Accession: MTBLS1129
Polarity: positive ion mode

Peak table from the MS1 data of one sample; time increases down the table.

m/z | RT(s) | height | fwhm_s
548.051 | 187 | 7.3e3 | 2
497.216 | 187 | 8.2e3 | 2
547.800 | 187 | 6.1e3 | 2
498.226 | 187 | 5.5e3 | 2
940.510 | 187 | 4.1e4 | 2
470.983 | 187 | 3.6e4 | 2
680.358 | 187 | 3.5e4 | 2
481.749 | 187 | 1.7e4 | 2
624.000 | 187 | 1.1e4 | 2
500.727 | 187 | 9.9e3 | 2
962.488 | 187 | 9.4e3 | 2
471.486 | 187 | 8.8e3 | 2
321.501 | 187 | 6.9e3 | 2
506.520 | 187 | 6.8e3 | 2
503.735 | 187 | 5.5e3 | 2
576.804 | 187 | 5.3e3 | 2
527.026 | 188 | 1.5e4 | 2
526.773 | 188 | 1.4e4 | 2
588.108 | 188 | 8.0e3 | 3
461.757 | 188 | 7.6e3 | 2
823.451 | 188 | 7.5e3 | 2
588.308 | 188 | 6.9e3 | 3
793.433 | 188 | 6.5e3 | 3
722.402 | 188 | 8.1e3 | 2
734.877 | 188 | 5.4e3 | 2
446.764 | 188 | 5.2e3 | 2
522.289 | 188 | 9.2e3 | 2
406.133 | 189 | 7.8e3 | 2
273.166 | 189 | 1.6e4 | 3
545.257 | 189 | 1.5e4 | 2
612.825 | 189 | 1.3e4 | 2
490.023 | 189 | 1.3e4 | 2
726.668 | 189 | 8.7e3 | 2
653.358 | 189 | 7.0e3 | 2
696.436 | 189 | 5.7e3 | 2
653.025 | 189 | 1.4e4 | 2
545.004 | 189 | 1.2e4 | 2
260.185 | 189 | 9.0e3 | 2
715.017 | 189 | 7.8e3 | 3
451.004 | 189 | 5.9e3 | 2
600.000 | 190 | 4.1e4 | 2
450.256 | 190 | 2.9e4 | 2
239.088 | 190 | 2.8e4 | 3
450.507 | 190 | 2.4e4 | 2
229.142 | 190 | 1.8e4 | 5
459.990 | 190 | 9.4e3 | 2
446.003 | 190 | 9.1e3 | 2
541.254 | 190 | 8.8e3 | 2
460.246 | 190 | 8.1e3 | 2
217.107 | 190 | 7.7e3 | 3
445.752 | 190 | 7.0e3 | 1
612.641 | 190 | 5.9e3 | 3
591.809 | 190 | 5.5e3 | 2
459.739 | 190 | 1.0e4 | 3
612.652 | 190 | 6.1e3 | 3
558.978 | 190 | 5.8e3 | 2
558.635 | 190 | 5.5e3 | 2
394.196 | 190 | 1.7e4 | 2
255.945 | 190 | 1.2e4 | 6
706.369 | 190 | 7.7e3 | 2
573.736 | 190 | 1.6e4 | 2
565.295 | 190 | 1.3e4 | 3
382.828 | 190 | 1.1e4 | 2
554.760 | 190 | 1.1e4 | 2
565.504 | 190 | 7.9e3 | 2
565.748 | 190 | 6.0e3 | 2
619.284 | 191 | 2.5e4 | 2
638.258 | 191 | 2.2e4 | 2
425.841 | 191 | 1.4e4 | 2
630.268 | 191 | 1.2e4 | 2
272.936 | 191 | 8.6e3 | 2
419.838 | 191 | 6.7e3 | 2
438.490 | 191 | 5.2e3 | 2
569.288 | 191 | 1.1e4 | 2
477.304 | 191 | 9.9e3 | 2
505.297 | 191 | 9.3e3 | 2
706.622 | 191 | 5.8e3 | 3
521.807 | 191 | 2.0e4 | 2
506.298 | 191 | 1.5e4 | 2
229.139 | 191 | 1.3e4 | 3
685.328 | 191 | 1.1e4 | 2
612.881 | 191 | 1.1e4 | 2
600.660 | 191 | 1.1e4 | 2
544.283 | 191 | 9.2e3 | 2
569.954 | 191 | 5.8e3 | 2
582.319 | 192 | 3.8e4 | 3
564.789 | 192 | 2.6e4 | 2
451.838 | 192 | 1.2e4 | 3
452.237 | 192 | 9.7e3 | 3
469.871 | 192 | 5.8e3 | 2
872.974 | 192 | 5.6e3 | 2
400.535 | 192 | 5.4e3 | 2
720.843 | 192 | 3.9e4 | 2
581.324 | 192 | 2.4e4 | 2
564.537 | 192 | 2.0e4 | 2
493.550 | 192 | 1.4e4 | 2
452.035 | 192 | 1.4e4 | 2
752.380 | 192 | 7.5e3 | 2
739.811 | 192 | 5.8e3 | 2
574.060 | 192 | 5.6e3 | 2
452.230 | 192 | 1.0e4 | 3
691.037 | 192 | 7.2e3 | 2
524.277 | 192 | 6.9e3 | 1
503.539 | 193 | 1.6e4 | 2
658.088 | 193 | 7.5e3 | 2
671.043 | 193 | 6.9e3 | 2
626.855 | 193 | 5.9e3 | 2
430.242 | 193 | 1.9e4 | 2
503.790 | 193 | 1.6e4 | 2
658.335 | 193 | 7.6e3 | 2
619.343 | 193 | 8.4e3 | 2
576.070 | 194 | 7.0e3 | 2
633.542 | 194 | 5.5e3 | 2
431.708 | 194 | 1.5e4 | 2
576.320 | 194 | 7.0e3 | 3
620.657 | 195 | 1.9e4 | 2
466.266 | 195 | 1.6e4 | 2
633.343 | 195 | 8.7e3 | 3
791.425 | 195 | 6.5e3 | 2
791.672 | 195 | 5.7e3 | 2
533.791 | 195 | 2.8e4 | 2
489.279 | 195 | 8.3e3 | 2
672.348 | 195 | 6.2e3 | 2
552.769 | 195 | 5.5e3 | 2
390.139 | 195 | 2.8e4 | 2
375.259 | 196 | 9.9e3 | 2
259.203 | 196 | 2.4e4 | 2
622.345 | 196 | 1.6e4 | 2
255.945 | 196 | 1.2e4 | 3
629.574 | 196 | 1.1e4 | 2
629.325 | 196 | 8.1e3 | 2
633.334 | 196 | 7.8e3 | 4
641.322 | 196 | 7.0e3 | 3
749.515 | 196 | 6.7e3 | 2
427.884 | 196 | 6.5e3 | 2
203.063 | 196 | 1.1e4 | 4
733.061 | 196 | 7.7e3 | 2
718.032 | 196 | 7.0e3 | 3
553.777 | 197 | 1.0e4 | 3
593.302 | 197 | 5.4e3 | 2
553.782 | 197 | 1.0e4 | 3
553.531 | 197 | 1.0e4 | 2
609.989 | 197 | 8.1e3 | 2
631.092 | 197 | 5.9e3 | 2
256.168 | 197 | 5.5e3 | 2
464.537 | 198 | 1.5e4 | 2
641.806 | 198 | 1.3e4 | 2
440.860 | 198 | 8.5e3 | 2
696.299 | 198 | 7.2e3 | 2
631.339 | 198 | 6.5e3 | 2
348.654 | 198 | 5.7e3 | 2
487.996 | 198 | 1.5e4 | 2
649.989 | 198 | 9.9e3 | 3
617.717 | 198 | 7.2e3 | 1
617.524 | 198 | 6.3e3 | 2
299.109 | 198 | 3.7e4 | 2
557.305 | 198 | 2.7e4 | 2
586.235 | 198 | 1.7e4 | 2
391.157 | 198 | 9.4e3 | 2
596.328 | 198 | 6.6e3 | 2
406.652 | 199 | 1.7e4 | 2
487.751 | 199 | 1.7e4 | 3
645.660 | 199 | 1.5e4 | 2
567.270 | 199 | 1.2e4 | 3
528.720 | 199 | 9.8e3 | 2
308.175 | 199 | 1.3e4 | 2
576.321 | 199 | 9.7e3 | 3
575.994 | 199 | 9.9e3 | 2
759.072 | 199 | 9.6e3 | 2
565.303 | 199 | 7.9e3 | 1
743.394 | 200 | 3.0e4 | 2
620.007 | 200 | 1.7e4 | 2
591.645 | 200 | 1.5e4 | 2
671.756 | 200 | 1.0e4 | 2
671.956 | 200 | 8.9e3 | 2
651.218 | 200 | 8.5e3 | 3
560.132 | 200 | 7.6e3 | 2
857.473 | 200 | 7.4e3 | 1
672.158 | 200 | 7.0e3 | 2
285.131 | 200 | 6.9e3 | 2
570.054 | 200 | 6.7e3 | 2
567.533 | 200 | 6.6e3 | 2
756.375 | 200 | 6.3e3 | 2
671.552 | 200 | 6.1e3 | 2
940.298 | 200 | 6.0e3 | 2
705.144 | 200 | 2.8e4 | 4
705.314 | 200 | 2.5e4 | 4
846.070 | 200 | 2.1e4 | 4
566.325 | 200 | 1.6e4 | 2
185.114 | 200 | 1.2e4 | 3
939.961 | 200 | 1.2e4 | 4
939.739 | 200 | 9.3e3 | 3
559.970 | 200 | 8.6e3 | 2
611.978 | 200 | 3.3e4 | 2
769.245 | 200 | 3.1e4 | 3
689.348 | 200 | 1.4e4 | 2
689.017 | 200 | 1.3e4 | 2
705.480 | 200 | 1.2e4 | 3
939.849 | 200 | 1.1e4 | 4
917.453 | 200 | 7.8e3 | 1
